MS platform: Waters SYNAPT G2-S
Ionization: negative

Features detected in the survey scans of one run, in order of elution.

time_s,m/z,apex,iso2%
596,562.9787,2.5e4,-
596,470.2818,2.1e4,-
596,552.9810,2.0e4,-
598,385.1159,2.2e5,-
598,403.0799,1.7e5,-
598,282.1232,1.2e5,-
598,401.0789,1.1e5,-
598,442.0811,8.6e4,-
598,397.1657,6.0e4,-
598,421.1070,5.9e4,-
598,359.1019,5.7e4,-
598,437.1293,5.7e4,-
598,615.4137,5.5e4,-
598,603.3161,5.0e4,-
598,625.2971,4.1e4,-
598,455.2472,4.1e4,-
598,487.0369,3.9e4,-
598,643.0183,3.8e4,-
598,384.1612,3.7e4,-
598,622.9951,3.1e4,-
598,473.0604,2.7e4,-
598,437.0702,2.6e4,-
598,425.1041,2.5e4,-
598,475.1889,2.5e4,-
598,489.1233,2.1e4,-
598,281.2463,2.0e4,-
598,766.5264,1.7e4,-
600,301.2055,1.8e5,-
600,257.2103,1.6e5,-
600,621.0079,1.0e5,-
600,472.1913,7.8e4,-
600,471.0671,6.3e4,-
600,441.0730,5.8e4,-
600,339.2501,5.7e4,-
600,301.2378,5.5e4,-
600,270.2135,5.1e4,-
600,423.1625,5.1e4,-
600,347.2564,4.8e4,-
600,411.2359,4.2e4,-
600,457.0439,4.1e4,-
600,469.0689,3.2e4,-
600,410.2435,2.6e4,-
600,496.9785,2.6e4,-
600,632.9985,2.6e4,-
600,384.0746,2.5e4,-
600,354.9840,1.8e4,-
602,834.5535,7.6e4,-
602,580.9806,3.0e4,-
602,491.0509,2.6e4,-
602,638.9767,2.3e4,-
604,271.2257,2.7e5,-
604,480.3057,1.1e5,-
604,283.2616,6.8e4,-
604,371.1469,4.3e4,-
604,313.2370,2.9e4,-
604,574.9783,2.8e4,-
604,507.1226,2.6e4,-
604,513.3033,2.4e4,-
604,749.5232,2.3e4,-
604,504.9767,2.3e4,-
606,429.2824,4.9e4,-
606,345.1564,2.9e4,-
606,524.9804,2.8e4,-
608,323.1671,1.1e5,-
608,407.1814,9.4e4,-
608,223.0270,6.9e4,-
608,459.0954,2.2e4,-
608,368.9744,2.1e4,-
608,532.1151,2.1e4,-
608,333.1292,2.0e4,-
608,186.9307,1.6e4,-
611,231.9300,6.7e4,-
611,808.5387,5.9e4,-
611,192.9270,5.6e4,-
611,187.9404,5.0e4,-
611,473.1924,3.9e4,-
611,546.9518,3.9e4,-
611,568.9826,3.2e4,-
611,557.3191,2.9e4,-
611,260.9139,2.4e4,-
611,602.9866,2.4e4,-
611,396.8877,2.1e4,-
611,456.9739,1.6e4,-
613,328.9019,3.3e4,-
613,386.9745,2.8e4,-
613,677.0000,2.3e4,-
613,180.9749,2.1e4,-
613,304.9815,2.1e4,-
613,412.8592,2.0e4,-
613,590.9662,1.7e4,-
613,232.9301,1.5e4,-
615,309.1635,1.6e5,-
615,174.8626,4.1e4,-
615,380.9765,2.4e4,-
615,466.9873,2.3e4,-
615,788.5293,2.2e4,-
615,146.9243,2.1e4,-
615,430.9776,1.6e4,-
615,330.8975,1.6e4,-
615,483.2942,1.5e4,-
